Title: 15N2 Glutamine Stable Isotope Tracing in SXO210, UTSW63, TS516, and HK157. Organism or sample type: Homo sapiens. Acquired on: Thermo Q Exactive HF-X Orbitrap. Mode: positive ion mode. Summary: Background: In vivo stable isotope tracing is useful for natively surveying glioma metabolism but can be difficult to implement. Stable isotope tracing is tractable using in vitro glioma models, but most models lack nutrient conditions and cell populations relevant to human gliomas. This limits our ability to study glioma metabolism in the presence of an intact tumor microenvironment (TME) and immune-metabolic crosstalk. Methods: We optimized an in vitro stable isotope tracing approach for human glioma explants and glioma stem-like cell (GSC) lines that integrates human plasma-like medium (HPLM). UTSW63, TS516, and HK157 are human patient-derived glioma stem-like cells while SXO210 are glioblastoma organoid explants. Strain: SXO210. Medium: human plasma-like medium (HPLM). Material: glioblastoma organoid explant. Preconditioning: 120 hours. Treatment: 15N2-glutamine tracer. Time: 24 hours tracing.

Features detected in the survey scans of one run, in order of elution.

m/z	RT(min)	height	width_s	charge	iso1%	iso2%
177.024	8.12	5.3e5	9	-	-	-
116.034	8.12	4.4e5	8	-	-	-
192.998	8.12	3.6e5	9	-	-	-
134.057	8.12	2.4e5	7	-	-	-
346.330	8.12	1.7e5	15	-	-	-
74.024	8.12	1.4e5	6	-	-	-
152.048	8.14	1.4e6	8	-	-	-
210.133	8.14	1.9e5	22	-	-	-
203.113	8.14	1.6e5	8	-	-	-
118.053	8.14	6.0e4	7	-	-	-
242.945	8.14	5.1e4	7	-	-	-
171.016	8.16	3.3e5	10	-	-	-
133.056	8.16	1.5e5	5	-	-	-
100.050	8.16	6.8e4	7	-	-	-
210.997	8.18	3.5e5	16	-	-	-
118.037	8.18	3.0e5	7	-	-	-
119.058	8.18	2.5e5	10	-	-	-
226.971	8.18	2.2e5	15	-	-	-
95.085	8.18	1.1e5	14	-	-	-
76.027	8.18	9.1e4	7	-	-	-
382.043	8.18	6.6e4	10	-	-	-
119.064	8.19	6.6e5	8	-	-	-
118.063	8.19	3.1e5	7	-	-	-
122.056	8.19	1.1e5	10	-	-	-
157.133	8.19	6.1e4	9	-	-	-
101.059	8.19	6.0e4	8	-	-	-
118.064	8.21	3.9e5	6	-	-	-
204.122	8.21	3.3e5	15	-	-	-
118.071	8.21	1.2e5	5	-	-	-
125.107	8.21	1.1e5	9	-	-	-
117.066	8.21	1.0e5	10	-	-	-
118.050	8.21	1.0e5	8	-	-	-
94.929	8.21	8.9e4	7	-	-	-
228.231	8.21	5.6e4	8	-	-	-
124.087	8.23	5.8e5	14	-	-	-
347.093	8.23	1.8e5	9	-	-	-
131.118	8.23	1.7e5	23	-	-	-
92.070	8.23	1.2e5	11	-	-	-
118.068	8.23	7.9e4	7	-	-	-
266.122	8.23	6.7e4	9	-	-	-
276.166	8.23	6.2e4	5	-	-	-
263.073	8.25	7.1e5	8	-	-	-
176.091	8.25	4.4e5	11	-	-	-
91.054	8.25	2.6e5	11	-	-	-
260.026	8.25	1.9e5	7	-	-	-
78.956	8.25	1.4e5	16	-	-	-
276.000	8.25	1.4e5	7	-	-	-
180.086	8.25	1.2e5	11	-	-	-
231.022	8.25	6.4e4	10	-	-	-
238.044	8.27	6.9e5	8	-	-	-
212.089	8.27	3.0e5	13	-	-	-
81.045	8.27	1.8e5	14	-	-	-
198.052	8.27	1.8e5	7	-	-	-
165.050	8.27	1.4e5	18	-	-	-
279.046	8.27	1.4e5	9	-	-	-
239.105	8.27	1.3e5	6	-	-	-
150.013	8.27	1.2e5	6	-	-	-
109.076	8.27	1.1e5	7	-	-	-
329.147	8.27	1.1e5	9	-	-	-
165.113	8.27	1.0e5	13	-	-	-
112.050	8.27	6.3e4	11	-	-	-
88.039	8.29	6.9e5	9	-	-	-
254.018	8.29	1.9e5	8	-	-	-
164.091	8.29	1.3e5	19	-	-	-
156.040	8.29	5.5e4	8	-	-	-
348.069	8.31	8.9e5	10	-	-	-
194.102	8.31	7.0e5	16	-	-	-
72.081	8.31	4.5e5	30	-	-	-
247.165	8.31	3.1e5	48	-	-	-
559.156	8.31	2.2e5	8	-	-	-
333.168	8.31	2.0e5	23	-	-	-
492.239	8.31	1.9e5	10	-	-	-
251.068	8.31	1.8e5	8	-	-	-
84.064	8.31	1.5e5	14	-	-	-
222.054	8.31	1.1e5	19	-	-	-
145.985	8.31	9.4e4	9	-	-	-
340.027	8.33	1.3e6	10	1	8	-
395.159	8.33	9.9e5	8	-	-	-
98.984	8.33	6.2e5	13	-	-	-
263.049	8.33	5.0e5	8	-	-	-
402.142	8.33	3.6e5	13	-	-	-
666.129	8.33	3.4e5	14	-	-	-
183.417	8.33	2.9e5	8	-	-	-
184.732	8.33	2.7e5	8	-	-	-
72.081	8.33	2.0e5	24	-	-	-
176.059	8.33	1.6e5	7	-	-	-
222.028	8.35	1.3e6	11	-	-	-
185.070	8.35	5.2e5	9	-	-	-
284.031	8.35	3.6e5	8	-	-	-
166.026	8.35	2.4e5	7	-	-	-
114.055	8.35	2.1e5	8	-	-	-
430.086	8.35	1.7e5	27	-	-	-
131.081	8.35	1.5e5	11	-	-	-
182.031	8.35	1.1e5	6	-	-	-
190.049	8.35	9.5e4	17	-	-	-
213.159	8.35	9.1e4	8	-	-	-
90.075	8.35	8.5e4	13	-	-	-
113.070	8.37	1.3e6	9	-	-	-
184.119	8.37	1.1e6	16	-	-	-
214.058	8.37	8.1e5	10	-	-	-
184.093	8.37	5.1e5	9	-	-	-
427.104	8.37	3.9e5	6	-	-	-
184.056	8.37	2.4e5	8	-	-	-
328.160	8.37	1.5e5	15	-	-	-
300.005	8.37	1.4e5	7	-	-	-
115.086	8.37	1.3e5	7	-	-	-
100.336	8.37	1.2e5	9	-	-	-
513.137	8.38	8.9e5	8	-	-	-
198.084	8.38	7.7e5	15	-	-	-
225.204	8.38	6.0e5	15	-	-	-
184.087	8.38	5.5e5	12	-	-	-
307.992	8.38	4.4e5	12	-	-	-
264.046	8.38	4.4e5	9	-	-	-
70.065	8.38	3.1e5	10	-	-	-
187.126	8.38	2.9e5	15	-	-	-
206.991	8.38	2.5e5	20	-	-	-
308.134	8.38	1.7e5	10	-	-	-
388.225	8.38	1.5e5	34	-	-	-
140.001	8.38	1.4e5	25	-	-	-
184.120	8.40	1.6e6	11	-	-	-
179.048	8.40	1.5e6	9	-	-	-
184.079	8.40	9.4e5	11	-	-	-
146.980	8.40	9.3e5	79	-	-	-
184.082	8.40	4.7e5	11	-	-	-
535.119	8.40	4.3e5	7	-	-	-
491.154	8.40	4.3e5	7	-	-	-
162.021	8.40	4.2e5	11	-	-	-
230.139	8.40	2.9e5	66	-	-	-
177.100	8.40	2.2e5	9	-	-	-
136.021	8.40	2.1e5	10	-	-	-
529.111	8.40	1.9e5	6	-	-	-
140.010	8.40	1.4e5	12	-	-	-
233.058	8.42	8.7e5	10	-	-	-
519.177	8.42	5.2e5	9	-	-	-
184.086	8.42	5.0e5	13	-	-	-
77.021	8.42	4.3e5	10	-	-	-
369.121	8.42	2.3e5	27	-	-	-
615.173	8.42	1.9e5	6	-	-	-
168.068	8.42	1.8e5	8	-	-	-
419.314	8.42	1.7e5	22	-	-	-
355.068	8.42	1.6e5	24	-	-	-
239.105	8.42	1.5e5	14	-	-	-
100.021	8.44	7.7e5	8	-	-	-
225.202	8.44	7.6e5	5	-	-	-
291.063	8.44	4.7e5	9	-	-	-
204.994	8.44	3.7e5	10	-	-	-
142.032	8.44	3.4e5	11	-	-	-
370.003	8.44	3.2e5	8	-	-	-
77.022	8.44	2.6e5	12	-	-	-
659.136	8.44	2.4e5	12	-	-	-
637.154	8.44	2.2e5	8	-	-	-
212.037	8.44	1.9e5	30	-	-	-
245.058	8.44	1.8e5	8	-	-	-
85.028	8.46	9.6e5	9	-	-	-
80.049	8.46	8.6e5	9	-	-	-
308.099	8.46	8.5e5	14	-	-	-
331.069	8.46	7.5e5	11	-	-	-
307.989	8.46	5.3e5	9	-	-	-
308.104	8.46	4.8e5	9	-	-	-
76.022	8.46	4.1e5	7	-	-	-
131.033	8.46	3.9e5	8	-	-	-
252.107	8.46	3.2e5	8	-	-	-
226.037	8.46	2.5e5	9	-	-	-
213.094	8.46	2.1e5	19	-	-	-
359.147	8.46	2.0e5	6	-	-	-
300.468	8.46	1.9e5	14	-	-	-
77.824	8.46	1.5e5	17	-	-	-
244.190	8.46	1.4e5	15	-	-	-
352.053	8.48	1.1e6	12	-	-	-
103.052	8.48	9.9e5	8	-	-	-
347.043	8.48	7.3e5	9	-	-	-
154.016	8.48	5.6e5	8	-	-	-
207.997	8.48	3.3e5	10	-	-	-
91.054	8.48	3.0e5	9	-	-	-
311.083	8.48	2.0e5	8	-	-	-
308.120	8.48	1.7e5	8	-	-	-
381.078	8.48	1.4e5	9	-	-	-
116.016	8.48	1.2e5	8	-	-	-
171.076	8.50	9.6e5	10	-	-	-
192.024	8.50	7.8e5	9	-	-	-
170.042	8.50	6.6e5	8	-	-	-
368.027	8.50	5.1e5	14	-	-	-
365.104	8.50	3.9e5	9	-	-	-
82.065	8.50	3.1e5	10	-	-	-
122.071	8.50	1.8e5	28	-	-	-
194.084	8.50	1.8e5	15	-	-	-
265.111	8.52	5.2e5	23	-	-	-
186.016	8.52	5.1e5	8	-	-	-
374.035	8.52	5.1e5	15	-	-	-
300.470	8.52	2.0e5	12	-	-	-
77.847	8.52	1.2e5	7	-	-	-
148.094	8.54	1.2e6	6	-	-	-
242.041	8.54	7.6e5	9	-	-	-
390.009	8.54	2.6e5	17	-	-	-
351.139	8.54	2.5e5	3	-	-	-
245.112	8.54	1.5e5	6	-	-	-
185.091	8.54	1.5e5	7	-	-	-
208.990	8.54	1.3e5	6	-	-	-
262.110	8.54	1.3e5	9	-	-	-
226.067	8.55	1.3e6	8	-	-	-
145.062	8.55	6.3e5	8	-	-	-
212.089	8.55	3.2e5	6	-	-	-
99.057	8.55	1.9e5	7	-	-	-
465.143	8.55	1.2e5	9	-	-	-
184.058	8.57	1.1e6	7	-	-	-
200.031	8.57	8.8e5	7	-	-	-
144.098	8.57	1.7e5	7	-	-	-
162.081	8.59	4.7e5	8	-	-	-
212.101	8.59	3.7e5	22	-	-	-
162.037	8.59	3.6e5	11	-	-	-
206.039	8.59	3.2e5	8	-	-	-
144.069	8.59	2.7e5	3	-	-	-
158.081	8.59	2.0e5	7	-	-	-
502.371	8.59	1.3e5	11	-	-	-
124.087	8.61	5.8e5	6	-	-	-
279.092	8.61	1.4e5	9	-	-	-
227.123	8.61	1.3e5	9	-	-	-
172.115	8.61	1.2e5	9	-	-	-
266.115	8.61	1.0e5	9	-	-	-
74.024	8.61	8.3e4	9	-	-	-
489.112	8.63	5.1e5	9	-	-	-
490.108	8.63	2.5e5	8	-	-	-
88.039	8.63	2.0e5	10	-	-	-
199.180	8.63	1.9e5	101	-	-	-
125.107	8.63	1.3e5	5	-	-	-
546.399	8.63	1.2e5	5	-	-	-
460.192	8.63	9.8e4	9	-	-	-
178.008	8.63	9.3e4	7	-	-	-
370.294	8.63	8.0e4	6	-	-	-
133.073	8.63	7.0e4	7	-	-	-
118.110	8.63	6.8e4	11	-	-	-
84.064	8.65	1.3e5	70	-	-	-
135.041	8.65	1.3e5	8	-	-	-
90.076	8.65	6.2e4	11	-	-	-
325.051	8.65	5.6e4	16	-	-	-
124.087	8.67	5.5e5	9	-	-	-
294.100	8.67	9.4e4	14	-	-	-
233.914	8.67	9.3e4	9	-	-	-
348.069	8.67	8.7e4	10	-	-	-
160.060	8.67	8.5e4	7	-	-	-
346.019	8.67	8.0e4	7	-	-	-
638.126	8.67	7.3e4	5	-	-	-
372.070	8.69	4.0e5	13	1	17	-
204.122	8.69	1.3e5	14	-	-	-
335.037	8.69	8.6e4	13	-	-	-
114.055	8.69	7.5e4	17	-	-	-
328.080	8.69	7.0e4	10	-	-	-
266.122	8.69	6.5e4	8	-	-	-
217.081	8.71	7.1e5	8	-	-	-
353.025	8.71	4.7e5	10	-	-	-
278.112	8.71	4.5e5	8	-	-	-
231.097	8.71	1.8e5	14	-	-	-
255.037	8.71	1.5e5	8	-	-	-
239.063	8.71	1.2e5	10	-	-	-
519.051	8.71	1.2e5	6	-	-	-
128.953	8.71	1.1e5	10	-	-	-
390.981	8.71	1.1e5	7	-	-	-
276.118	8.71	9.9e4	8	-	-	-
212.086	8.71	9.9e4	11	-	-	-
189.086	8.71	9.7e4	11	-	-	-
159.112	8.71	8.2e4	11	-	-	-
73.065	8.71	7.3e4	6	-	-	-
430.091	8.71	6.9e4	11	-	-	-
176.092	8.71	6.5e4	11	-	-	-
171.149	8.73	1.1e6	39	-	-	-
210.997	8.73	6.3e5	9	-	-	-
226.971	8.73	3.0e5	11	-	-	-
368.999	8.73	1.7e5	11	-	-	-
248.953	8.73	1.2e5	9	-	-	-
205.081	8.73	1.1e5	6	-	-	-
497.068	8.73	1.1e5	7	-	-	-
399.004	8.73	7.0e4	5	-	-	-
154.044	8.73	6.3e4	7	-	-	-
112.075	8.73	5.6e4	10	-	-	-
337.048	8.73	5.4e4	7	-	-	-
191.067	8.74	1.8e5	10	-	-	-
179.048	8.74	1.1e5	19	-	-	-
285.118	8.74	8.9e4	15	-	-	-
156.040	8.74	8.8e4	19	-	-	-
242.945	8.74	7.0e4	11	-	-	-
232.979	8.74	6.4e4	9	-	-	-
400.242	8.74	6.2e4	11	-	-	-
304.299	8.74	5.6e4	7	-	-	-
178.035	8.74	4.4e4	15	-	-	-
112.087	8.76	1.6e6	47	-	-	-
228.026	8.76	1.2e6	7	1	6	6
293.096	8.76	9.6e5	13	-	-	-
76.039	8.76	6.7e5	75	-	-	-
167.033	8.76	3.3e5	17	-	-	-
213.049	8.76	2.8e5	7	-	-	-
172.060	8.76	2.3e5	7	-	-	-
315.065	8.76	1.3e5	9	-	-	-
229.023	8.76	7.7e4	10	-	-	-
116.107	8.76	7.2e4	48	-	-	-
316.068	8.76	6.3e4	11	-	-	-
103.955	8.76	4.6e4	14	-	-	-
250.008	8.76	3.9e4	5	-	-	-
171.112	8.78	1.3e6	73	-	-	-
82.052	8.78	8.6e4	53	-	-	-
219.097	8.78	7.5e4	8	-	-	-
122.086	8.78	6.7e4	11	-	-	-
120.102	8.78	5.7e4	14	-	-	-
235.912	8.78	5.5e4	34	-	-	-
184.063	8.78	4.2e4	9	-	-	-
201.964	8.80	2.3e5	18	-	-	-
355.079	8.80	1.9e5	10	-	-	-
186.075	8.80	1.3e5	11	-	-	-
205.083	8.80	1.2e5	7	-	-	-
138.055	8.80	1.1e5	10	-	-	-
494.043	8.80	8.2e4	7	-	-	-
266.172	8.80	5.0e4	9	-	-	-
354.284	8.80	4.5e4	9	-	-	-
185.990	8.82	2.1e5	15	-	-	-
333.168	8.82	2.1e5	29	-	-	-
472.061	8.82	1.9e5	10	-	-	-
310.112	8.82	1.3e5	10	-	-	-
231.022	8.82	1.2e5	26	-	-	-
281.109	8.82	8.2e4	7	-	-	-
263.966	8.82	7.3e4	6	-	-	-
292.101	8.82	7.3e4	10	-	-	-
156.065	8.82	6.1e4	25	-	-	-
212.112	8.82	6.0e4	27	-	-	-
212.077	8.82	5.8e4	38	-	-	-
156.073	8.84	1.9e5	11	-	-	-
343.011	8.84	1.7e5	9	-	-	-
122.106	8.84	1.4e5	17	-	-	-
278.123	8.84	1.3e5	8	-	-	-
364.993	8.84	1.2e5	8	-	-	-
348.990	8.84	8.3e4	7	-	-	-
222.083	8.84	6.7e4	27	-	-	-
199.039	8.84	5.7e4	18	-	-	-
400.145	8.84	5.3e4	10	-	-	-
188.092	8.84	4.6e4	27	-	-	-
164.008	8.86	9.0e5	11	-	-	-
84.081	8.86	3.5e5	9	-	-	-
283.044	8.86	3.4e5	7	-	-	-
179.982	8.86	2.3e5	9	-	-	-
220.003	8.86	2.2e5	13	-	-	-
405.197	8.86	1.9e5	30	-	-	-
157.073	8.86	1.3e5	27	-	-	-
189.015	8.86	1.3e5	17	-	-	-
327.008	8.86	8.8e4	10	-	-	-
257.959	8.86	6.8e4	10	-	-	-
123.079	8.86	4.6e4	41	-	-	-
299.120	8.88	6.7e5	9	1	14	-
259.128	8.88	5.0e5	9	-	-	-
130.086	8.88	2.2e5	10	-	-	-
305.026	8.88	1.6e5	8	-	-	-
205.034	8.88	1.5e5	9	-	-	-
241.985	8.88	1.4e5	9	-	-	-
231.133	8.88	1.2e5	9	-	-	-
156.113	8.88	1.1e5	29	-	-	-
519.177	8.88	1.1e5	10	-	-	-
297.003	8.88	1.0e5	8	-	-	-
142.030	8.88	1.0e5	6	-	-	-
404.175	8.88	1.0e5	23	-	-	-
443.080	8.88	8.8e4	10	-	-	-
337.076	8.88	8.5e4	10	-	-	-
684.317	8.88	7.9e4	11	-	-	-
262.103	8.88	7.8e4	9	-	-	-
430.033	8.88	7.4e4	9	-	-	-
213.093	8.88	6.9e4	23	-	-	-
118.065	8.88	6.6e4	8	-	-	-
347.043	8.88	5.3e4	10	-	-	-
390.010	8.88	4.5e4	13	-	-	-
383.114	8.90	1.3e6	8	1	13	-
357.121	8.90	6.3e5	14	-	-	-
315.094	8.90	5.9e5	9	1	13	-
85.041	8.90	2.6e5	9	-	-	-
331.053	8.90	2.5e5	9	-	-	-
399.142	8.90	2.3e5	23	-	-	-
225.203	8.90	2.2e5	24	-	-	-
204.989	8.90	1.6e5	13	-	-	-
281.029	8.90	1.2e5	11	-	-	-
369.078	8.90	1.1e5	13	-	-	-
213.159	8.90	1.0e5	10	-	-	-
407.075	8.90	8.7e4	5	-	-	-
81.070	8.90	8.3e4	17	-	-	-
353.113	8.90	7.7e4	9	-	-	-
155.081	8.90	5.4e4	61	-	-	-
266.042	8.90	5.3e4	11	-	-	-
317.083	8.90	4.8e4	10	-	-	-
223.945	8.90	4.8e4	17	-	-	-
209.068	8.90	4.7e4	9	-	-	-
173.020	8.92	5.8e5	8	-	-	-
276.154	8.92	1.8e5	9	-	-	-
195.002	8.92	1.6e5	9	-	-	-
290.145	8.92	1.2e5	8	-	-	-
278.135	8.92	1.2e5	9	-	-	-
302.018	8.92	1.1e5	13	-	-	-
391.100	8.92	1.1e5	5	-	-	-
213.123	8.92	1.0e5	8	-	-	-
221.024	8.92	9.9e4	7	-	-	-
120.966	8.92	9.3e4	10	-	-	-
320.064	8.92	9.0e4	8	-	-	-
267.097	8.92	8.5e4	9	-	-	-
271.103	8.92	8.2e4	13	-	-	-
261.087	8.92	6.8e4	9	-	-	-
279.038	8.92	4.5e4	10	-	-	-
98.984	8.94	6.7e5	7	-	-	-
